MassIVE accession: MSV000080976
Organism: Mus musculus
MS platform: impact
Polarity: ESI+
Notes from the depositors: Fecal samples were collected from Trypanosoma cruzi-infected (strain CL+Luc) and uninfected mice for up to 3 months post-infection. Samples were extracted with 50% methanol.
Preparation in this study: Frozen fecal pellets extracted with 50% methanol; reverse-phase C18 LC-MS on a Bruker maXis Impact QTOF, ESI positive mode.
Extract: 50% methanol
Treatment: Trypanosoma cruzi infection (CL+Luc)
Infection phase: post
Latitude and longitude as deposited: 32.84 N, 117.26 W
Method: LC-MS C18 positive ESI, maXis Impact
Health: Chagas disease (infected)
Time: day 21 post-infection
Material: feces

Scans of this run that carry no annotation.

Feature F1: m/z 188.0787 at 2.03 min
91.060 20
115.059 46
116.066 9
117.063 16
118.070 100
142.069 31
143.077 88
144.084 33
146.064 42
170.064 11

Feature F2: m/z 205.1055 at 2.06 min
115.059 19
118.070 100
130.070 19
132.085 30
142.070 22
143.077 49
144.085 48
146.064 88
159.096 16
170.064 18

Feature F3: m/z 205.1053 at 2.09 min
115.059 21
118.070 100
130.070 19
132.085 31
142.070 24
143.077 50
144.085 45
146.065 92
159.097 16
170.065 16

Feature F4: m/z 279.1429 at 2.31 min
91.060 11
100.081 30
110.074 4
116.075 25
118.069 7
118.091 21
119.055 19
123.085 6
136.080 100
137.085 6

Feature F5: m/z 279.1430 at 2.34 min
70.071 10
91.059 19
100.080 25
116.075 31
118.091 25
119.053 18
120.086 5
123.082 7
136.080 100
137.083 7

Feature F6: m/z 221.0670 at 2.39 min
84.086 14
107.065 22
108.073 50
119.077 5
130.092 5
146.068 8
159.083 6
185.086 51
186.094 100
187.092 8

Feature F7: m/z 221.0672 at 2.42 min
107.064 27
108.073 64
120.085 6
145.065 6
146.068 6
168.060 6
170.075 7
185.087 75
186.094 100
187.096 11

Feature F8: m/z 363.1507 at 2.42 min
84.084 9
86.040 24
110.077 10
136.080 26
206.104 14
215.144 12
260.105 31
278.117 47
304.095 100
305.095 11

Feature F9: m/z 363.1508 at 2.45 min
86.041 14
86.103 15
120.085 9
147.116 10
232.112 9
260.107 39
278.117 55
279.119 9
304.097 100
305.097 21

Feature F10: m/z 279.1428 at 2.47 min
70.071 4
91.060 19
100.081 3
110.077 3
116.075 24
118.069 2
119.054 17
120.085 4
136.080 100
137.083 5

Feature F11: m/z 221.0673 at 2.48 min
81.063 4
107.065 25
108.073 75
109.076 5
159.084 6
169.067 6
170.078 7
185.086 63
186.094 100
187.095 11

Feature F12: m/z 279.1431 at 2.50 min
70.070 8
84.086 3
86.102 3
91.060 18
116.075 23
118.070 3
119.054 20
130.092 3
136.080 100
137.084 7

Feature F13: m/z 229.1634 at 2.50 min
69.075 7
70.071 22
72.088 7
84.086 12
86.102 57
110.076 7
116.075 100
117.080 6
129.107 3
182.124 4

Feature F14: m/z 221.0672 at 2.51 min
84.087 11
107.066 26
108.073 72
130.071 5
169.067 9
170.075 6
185.087 74
186.094 100
187.098 10
221.065 23

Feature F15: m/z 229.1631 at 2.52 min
69.075 7
70.071 37
71.074 3
72.085 4
84.086 6
86.102 77
110.077 6
116.075 100
117.078 5
130.092 4

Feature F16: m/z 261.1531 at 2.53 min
84.050 86
84.087 39
86.102 100
130.055 24
130.069 25
130.090 26
132.086 48
132.106 56
142.056 25
159.095 35

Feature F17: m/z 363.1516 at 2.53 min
86.041 13
150.059 8
231.081 4
232.111 7
260.106 36
261.108 5
278.118 48
279.116 5
304.096 100
305.100 13

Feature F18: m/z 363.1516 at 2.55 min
84.086 5
86.040 16
110.076 6
150.058 6
232.111 8
260.107 36
278.116 36
279.120 8
304.095 100
305.098 11

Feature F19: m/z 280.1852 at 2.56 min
84.087 52
86.102 71
91.060 25
116.074 27
120.086 25
129.107 44
130.090 45
136.080 100
137.064 23
187.149 23

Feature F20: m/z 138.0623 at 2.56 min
78.040 24
79.049 20
80.054 3
94.034 3
96.049 34
108.048 4
109.055 4
124.045 7
138.060 100

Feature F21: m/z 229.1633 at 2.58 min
69.076 6
70.072 31
71.075 2
84.086 4
86.102 73
87.106 3
110.076 1
116.075 100
117.079 3
139.092 1

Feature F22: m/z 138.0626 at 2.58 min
78.040 41
79.047 26
80.054 4
96.050 39
108.049 7
109.058 2
111.034 3
124.044 16
136.043 2
138.059 100

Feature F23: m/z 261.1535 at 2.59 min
84.050 100
84.085 14
86.102 70
130.054 21
132.105 29
142.055 26
159.095 18
169.088 16
170.064 24
198.118 26

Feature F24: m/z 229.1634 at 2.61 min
69.076 5
70.072 28
72.087 3
84.086 4
86.102 61
87.106 3
116.075 100
117.079 3
130.091 2

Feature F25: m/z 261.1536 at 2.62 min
84.050 100
86.102 73
132.085 24
132.107 30
142.058 24
144.085 20
159.096 24
170.064 69
188.075 23
198.114 23

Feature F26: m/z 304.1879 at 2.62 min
85.034 43
86.102 18
97.070 20
100.081 100
102.096 18
115.081 22
125.064 85
132.106 18
143.075 36
146.086 31

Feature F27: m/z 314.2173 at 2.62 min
83.066 5
95.065 10
110.076 100
111.077 5
112.091 5
136.080 4
156.081 33
253.196 4
268.205 49
269.205 6

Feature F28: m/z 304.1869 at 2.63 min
85.034 58
86.102 19
97.070 18
100.081 100
115.080 21
125.064 88
143.075 29
144.107 17
146.085 22
227.094 18

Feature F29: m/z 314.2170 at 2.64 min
83.066 4
95.065 10
110.076 100
111.078 6
112.091 4
156.081 34
157.084 4
240.187 5
268.205 45
269.203 6

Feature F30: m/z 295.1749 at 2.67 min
84.087 37
86.102 100
120.085 26
129.106 17
130.091 21
136.080 47
137.064 26
165.061 24
182.085 16
206.122 39

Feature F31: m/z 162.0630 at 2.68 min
89.043 21
116.055 20
117.067 4
128.054 13
137.064 7
143.076 4
144.049 100
144.084 13
145.051 7
146.066 10

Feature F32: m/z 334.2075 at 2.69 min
74.065 14
86.102 25
102.061 32
112.080 19
130.091 100
132.107 21
157.101 17
173.096 21
175.113 38
233.155 16

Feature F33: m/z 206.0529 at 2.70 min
84.087 10
103.059 6
105.039 7
120.085 8
132.049 88
160.045 21
162.060 8
178.054 100
179.059 7
206.050 5

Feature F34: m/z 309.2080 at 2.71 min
137.112 100
138.115 10
220.184 10
221.169 41
262.195 15
264.210 64
265.212 11
266.190 34
267.194 8
309.204 29

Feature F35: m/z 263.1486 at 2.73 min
70.071 56
84.086 17
107.054 18
110.077 25
120.085 33
137.065 46
142.069 19
170.064 100
188.076 28
197.044 22

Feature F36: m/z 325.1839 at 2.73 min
84.086 26
86.102 49
110.075 84
132.106 24
134.064 29
136.082 23
137.064 37
213.127 39
221.096 24
282.185 100

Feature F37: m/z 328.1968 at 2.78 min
70.071 8
84.086 11
86.102 14
95.067 11
110.076 70
116.076 10
156.080 14
213.127 20
282.183 100
283.177 12

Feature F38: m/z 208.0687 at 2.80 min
92.055 2
106.070 1
116.054 12
134.064 16
135.068 1
144.049 25
145.052 2
148.044 5
162.059 100
163.062 7

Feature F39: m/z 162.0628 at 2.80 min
89.044 35
106.070 7
107.054 14
116.054 100
117.059 10
133.057 9
134.064 40
137.064 6
144.049 60
162.059 66

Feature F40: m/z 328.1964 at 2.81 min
110.076 55
156.081 11
162.059 100
208.065 14
238.042 16
256.052 14
264.019 14
282.033 37
282.184 65
300.040 12

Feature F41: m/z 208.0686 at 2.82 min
89.044 1
92.055 2
106.070 2
116.054 14
134.065 17
144.049 26
145.052 2
148.044 7
162.059 100
163.062 6

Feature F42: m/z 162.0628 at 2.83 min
89.044 37
106.070 6
107.054 13
116.054 100
117.059 9
133.056 7
134.065 37
144.050 63
145.052 5
162.059 48

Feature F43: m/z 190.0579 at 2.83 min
89.045 8
92.055 10
107.053 5
116.054 53
117.058 5
134.065 41
144.049 66
148.044 15
162.059 100
163.062 6

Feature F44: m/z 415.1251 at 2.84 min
144.049 1
162.059 100
163.062 11
190.054 17
191.057 2
208.064 54
209.067 6

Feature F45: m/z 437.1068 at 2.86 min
162.059 24
163.063 3
190.055 4
208.064 7
230.046 100
231.049 12
264.020 5
282.031 14
283.034 2
300.042 2

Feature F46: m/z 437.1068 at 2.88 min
162.059 30
163.062 4
190.054 4
208.064 5
230.046 100
231.049 11
231.117 3
264.021 6
282.032 17
300.042 3

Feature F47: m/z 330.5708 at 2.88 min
162.059 100
163.062 8
210.047 8
220.032 11
238.042 15
254.037 8
256.052 13
264.022 14
282.031 41
300.043 9

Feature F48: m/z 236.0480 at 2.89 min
116.054 13
133.057 16
134.063 12
144.049 24
161.052 14
162.059 100
163.062 17
176.075 11
178.053 13
228.058 16

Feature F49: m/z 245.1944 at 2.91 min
69.076 10
84.086 10
85.035 13
86.102 100
134.064 10
144.049 12
162.059 88
192.036 11
210.048 17
238.042 24

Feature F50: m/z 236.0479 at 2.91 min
84.086 21
86.102 29
107.055 15
110.077 31
133.057 19
134.069 17
144.048 18
161.050 22
162.060 100
228.059 18

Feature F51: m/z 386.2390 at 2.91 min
95.066 10
110.076 100
112.092 10
156.081 72
162.058 13
338.209 9
340.225 86
341.220 17
342.238 11
384.216 17

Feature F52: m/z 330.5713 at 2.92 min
110.075 20
162.059 100
187.148 13
220.031 11
238.042 16
256.053 13
264.021 22
267.113 16
282.032 53
282.183 20

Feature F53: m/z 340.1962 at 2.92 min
86.102 6
119.066 7
120.083 6
121.081 29
136.080 8
147.060 100
148.062 8
162.060 8
163.091 9
322.178 19

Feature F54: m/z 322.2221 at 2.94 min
151.127 96
152.131 12
234.199 20
235.183 48
276.209 27
278.138 14
278.225 100
279.228 14
280.169 26
280.204 56

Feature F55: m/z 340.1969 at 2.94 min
84.086 7
110.075 8
120.084 10
121.081 27
136.078 10
147.059 100
162.060 9
163.090 10
278.152 7
322.179 16

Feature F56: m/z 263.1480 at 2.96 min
70.072 5
103.060 11
116.075 25
120.085 100
121.089 5
145.033 19
149.066 5
177.061 17
221.059 11
247.073 5

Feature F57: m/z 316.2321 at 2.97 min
86.103 10
110.076 7
171.154 10
173.133 7
231.080 30
233.144 10
259.122 38
277.133 100
284.117 14
302.127 34

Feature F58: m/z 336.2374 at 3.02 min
84.086 18
107.054 27
206.121 100
207.124 18
234.128 38
261.128 15
279.136 23
290.226 20
319.203 33
334.217 34

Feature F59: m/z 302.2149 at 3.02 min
70.072 22
84.087 27
86.102 100
110.076 22
116.076 16
147.117 19
157.137 58
158.122 27
162.060 17
195.094 27

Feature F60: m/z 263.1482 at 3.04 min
70.071 6
72.086 3
84.086 3
93.075 2
103.059 13
105.049 2
110.075 3
116.075 24
120.085 100
121.088 8

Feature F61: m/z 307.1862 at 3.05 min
70.071 73
86.102 16
112.092 67
128.075 27
130.070 23
137.065 29
146.065 18
170.101 100
203.037 15
243.116 19

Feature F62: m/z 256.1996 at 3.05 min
94.070 3
96.086 6
108.085 6
110.100 3
124.115 3
192.180 4
220.173 61
221.175 7
238.183 100
239.186 11

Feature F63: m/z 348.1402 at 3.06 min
105.062 10
129.106 10
132.049 57
133.055 8
136.079 7
216.118 7
244.111 35
248.143 12
330.122 100
331.126 11

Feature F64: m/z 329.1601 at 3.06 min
86.102 8
105.062 23
120.085 31
132.049 100
133.054 11
137.052 5
173.133 20
216.116 11
244.111 36
313.094 5

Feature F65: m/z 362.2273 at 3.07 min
85.034 67
95.091 77
109.106 24
137.101 77
139.080 30
144.107 25
155.111 27
165.096 100
183.107 23
239.131 77

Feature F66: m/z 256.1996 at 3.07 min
94.071 4
96.086 4
107.091 3
108.086 4
122.101 4
192.178 3
220.173 57
221.176 6
238.184 100
239.188 13

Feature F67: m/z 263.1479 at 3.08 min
70.071 5
84.086 3
103.059 12
110.076 3
116.075 27
120.086 100
121.089 7
130.070 2
166.127 2
184.138 2

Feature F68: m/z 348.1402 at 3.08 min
86.103 17
129.107 10
130.091 9
132.049 59
147.117 11
244.111 41
248.142 18
329.118 14
330.122 100
331.124 12

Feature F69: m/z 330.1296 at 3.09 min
86.103 12
105.062 26
116.075 8
120.086 17
129.107 9
132.049 100
133.055 13
173.132 43
216.119 11
244.111 45

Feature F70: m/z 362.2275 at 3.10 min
85.034 92
95.091 93
109.106 51
137.100 90
139.080 46
144.106 29
155.112 34
165.096 100
183.106 22
239.132 82

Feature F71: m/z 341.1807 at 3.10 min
86.103 30
108.049 99
110.076 16
122.066 29
126.059 73
138.060 46
162.060 35
166.054 100
251.142 21
297.148 97

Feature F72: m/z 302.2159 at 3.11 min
72.087 54
84.086 33
86.102 77
110.075 34
129.107 20
130.089 19
143.123 100
157.139 35
195.095 55
285.124 21

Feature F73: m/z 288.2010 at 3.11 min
72.087 37
86.102 29
110.076 20
129.107 65
143.123 25
168.085 18
170.100 100
171.105 18
180.083 20
216.106 26

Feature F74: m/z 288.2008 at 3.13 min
72.087 52
86.102 54
129.107 39
132.106 71
143.123 48
168.085 24
170.100 100
180.085 24
189.127 26
216.105 26

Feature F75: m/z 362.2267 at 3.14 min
85.034 47
86.102 22
95.091 20
109.106 100
137.100 26
144.108 22
155.111 29
165.095 23
239.130 21
316.215 41

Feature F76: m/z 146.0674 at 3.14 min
77.045 3
91.059 13
101.044 3
105.050 8
117.062 9
118.069 6
128.054 100
129.050 30
130.050 5
146.064 48

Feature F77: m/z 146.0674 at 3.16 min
77.045 5
91.060 22
105.050 6
117.061 8
118.069 5
119.053 3
128.054 100
129.051 29
130.046 5
146.065 43

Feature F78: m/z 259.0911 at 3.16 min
103.060 15
116.076 14
120.086 98
146.064 23
158.078 12
170.076 26
188.085 100
214.065 81
216.081 17
232.075 78

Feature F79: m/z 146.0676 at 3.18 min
77.044 3
91.060 16
101.044 5
105.050 7
117.061 9
118.070 6
128.054 100
129.050 34
130.047 5
146.064 36

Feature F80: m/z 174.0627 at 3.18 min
91.060 6
104.054 6
105.047 3
117.062 4
118.070 9
128.054 100
129.052 9
132.049 38
146.064 71
147.068 6

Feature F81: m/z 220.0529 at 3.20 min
117.062 12
118.070 14
128.054 31
130.070 9
132.048 10
145.055 10
146.064 100
147.067 11
162.062 9
202.020 15

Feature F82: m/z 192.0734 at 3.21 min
91.060 2
104.054 2
117.062 1
118.070 6
128.054 52
129.055 5
132.049 20
133.053 1
146.065 100
147.068 6

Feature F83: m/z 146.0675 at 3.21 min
91.060 17
95.055 3
101.043 4
105.050 8
117.062 9
118.069 6
128.054 100
129.051 33
130.046 6
146.064 34

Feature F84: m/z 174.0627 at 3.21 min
91.060 9
104.055 10
105.050 5
117.063 5
118.070 11
128.054 100
129.051 15
132.049 39
146.064 81
147.067 6

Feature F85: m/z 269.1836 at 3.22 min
93.075 48
95.091 50
105.075 54
107.091 76
133.106 100
135.086 44
145.105 44
147.121 54
173.138 45
179.112 61

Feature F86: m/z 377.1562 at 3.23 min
172.091 17
173.094 2
190.101 2
198.070 4
200.086 6
216.080 12
217.084 1
243.091 100
244.094 12
359.138 5

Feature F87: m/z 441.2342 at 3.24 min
120.085 48
198.095 39
230.121 12
246.116 20
264.126 53
311.177 20
357.184 100
358.187 21
387.192 11
405.205 38

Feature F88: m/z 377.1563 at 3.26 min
120.086 2
172.091 18
173.095 2
184.101 2
198.071 4
200.086 6
216.080 13
243.091 100
244.094 13
359.138 4

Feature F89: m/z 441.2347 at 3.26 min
120.086 47
198.096 40
214.051 32
246.115 18
251.129 24
264.125 41
311.177 17
357.184 100
358.187 26
405.204 33

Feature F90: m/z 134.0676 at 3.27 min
77.044 26
79.061 56
91.059 24
95.054 26
105.047 86
105.074 19
106.070 95
116.054 26
117.065 14
134.065 100

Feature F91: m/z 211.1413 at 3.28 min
81.076 22
91.059 34
95.054 18
105.075 65
109.070 45
119.091 16
131.091 14
133.106 100
147.122 22
151.116 47

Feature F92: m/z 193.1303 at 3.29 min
91.060 31
105.075 37
118.070 6
128.054 56
129.054 6
131.090 8
132.049 19
133.106 46
146.064 100
147.068 15

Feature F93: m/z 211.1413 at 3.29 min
81.076 19
91.059 40
93.075 15
95.054 23
105.075 58
109.070 53
109.105 16
133.105 100
147.120 20
151.115 46

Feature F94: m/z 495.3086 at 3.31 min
112.117 32
129.143 17
155.123 43
225.095 30
350.177 19
421.215 39
452.257 27
466.272 100
467.276 39
478.271 38

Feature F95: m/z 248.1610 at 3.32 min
84.086 14
91.060 11
107.055 23
112.116 23
113.075 11
131.053 12
155.122 81
210.072 21
225.094 100
226.098 14

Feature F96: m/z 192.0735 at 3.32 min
91.059 4
105.075 6
110.076 2
118.069 4
128.054 51
129.055 4
132.049 18
133.105 6
146.065 100
147.068 6

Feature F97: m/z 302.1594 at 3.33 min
84.086 11
86.102 9
114.060 12
130.069 17
132.086 41
143.122 18
144.084 10
159.096 100
160.100 13
170.065 16

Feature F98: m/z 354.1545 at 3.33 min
110.076 31
120.086 48
130.069 56
134.064 30
136.080 29
150.059 100
152.075 99
163.092 54
249.106 31
275.121 40

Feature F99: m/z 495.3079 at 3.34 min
112.117 24
129.144 18
155.122 41
225.094 31
350.178 18
421.213 39
452.256 32
466.272 100
467.275 35
478.272 44

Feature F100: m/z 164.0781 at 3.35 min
89.044 19
91.059 25
94.071 32
104.055 33
116.054 30
118.070 48
122.065 92
146.064 34
162.059 62
164.075 100

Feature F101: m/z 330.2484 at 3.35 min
72.087 92
84.087 18
86.101 31
110.078 12
120.086 13
136.080 11
171.153 100
173.134 33
199.147 13
231.174 24

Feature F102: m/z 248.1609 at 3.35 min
84.087 15
107.054 20
112.117 26
113.075 9
120.062 11
131.054 15
155.122 56
210.072 16
225.094 100
226.098 11

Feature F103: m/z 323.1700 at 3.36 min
84.086 27
86.102 21
110.076 35
120.085 24
124.081 100
130.069 25
136.081 26
147.118 22
159.096 36
181.103 27

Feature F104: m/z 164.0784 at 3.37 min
89.044 19
91.060 23
94.070 22
104.054 20
116.054 59
122.065 60
144.048 27
146.064 19
162.060 100
164.074 53

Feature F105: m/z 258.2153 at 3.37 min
70.072 2
81.075 3
84.086 2
95.091 3
110.076 2
222.189 34
223.191 3
240.199 100
241.203 9
256.194 3

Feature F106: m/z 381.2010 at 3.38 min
86.101 21
110.076 100
116.076 16
120.086 44
136.080 21
178.138 23
223.157 21
271.172 34
289.185 19
317.178 16

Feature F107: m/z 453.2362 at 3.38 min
86.102 32
120.085 28
126.026 22
136.081 19
143.123 30
147.117 22
259.106 17
328.214 43
393.209 26
451.216 100

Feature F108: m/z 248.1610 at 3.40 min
84.086 14
91.060 9
107.054 16
112.117 23
113.076 10
131.054 11
155.122 59
210.071 18
225.095 100
226.097 15

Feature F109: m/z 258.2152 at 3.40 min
70.072 2
81.076 5
95.090 6
110.076 3
121.105 2
222.189 36
223.192 5
240.199 100
241.202 12
256.191 2

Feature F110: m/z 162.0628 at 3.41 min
89.044 13
92.054 3
94.071 2
116.054 37
117.059 3
120.049 6
134.063 3
144.048 18
145.052 1
162.059 100

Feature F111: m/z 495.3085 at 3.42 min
112.117 30
129.143 19
155.122 43
225.094 33
350.177 19
421.214 39
452.257 32
466.272 100
467.274 36
478.272 45

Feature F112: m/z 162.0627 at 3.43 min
89.044 16
92.055 1
94.069 3
116.054 40
117.058 2
120.049 6
134.064 3
144.049 17
145.052 2
162.059 100

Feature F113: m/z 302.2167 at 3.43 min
86.102 100
102.096 6
107.054 10
120.086 14
132.107 25
143.122 82
144.125 6
189.128 11
218.159 18
231.059 6

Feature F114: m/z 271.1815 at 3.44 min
84.086 18
107.054 100
112.117 32
113.075 14
135.048 13
150.072 49
155.122 50
163.080 24
165.096 20
191.074 51

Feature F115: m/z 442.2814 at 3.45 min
72.087 5
107.054 10
205.138 16
206.121 100
207.125 14
220.137 7
276.211 13
277.194 17
294.221 12
425.246 9

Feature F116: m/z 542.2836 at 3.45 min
187.148 61
191.075 49
218.107 55
265.159 93
279.137 44
279.174 84
295.169 100
313.179 82
331.190 52
458.231 61

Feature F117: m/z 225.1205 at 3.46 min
91.060 45
105.075 23
107.090 14
117.074 13
119.090 100
133.106 26
137.101 50
149.099 12
161.101 11
163.063 16

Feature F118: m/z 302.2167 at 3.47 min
84.086 16
86.102 100
107.055 35
110.075 15
120.085 36
129.109 18
132.106 35
143.123 91
202.111 13
206.122 12
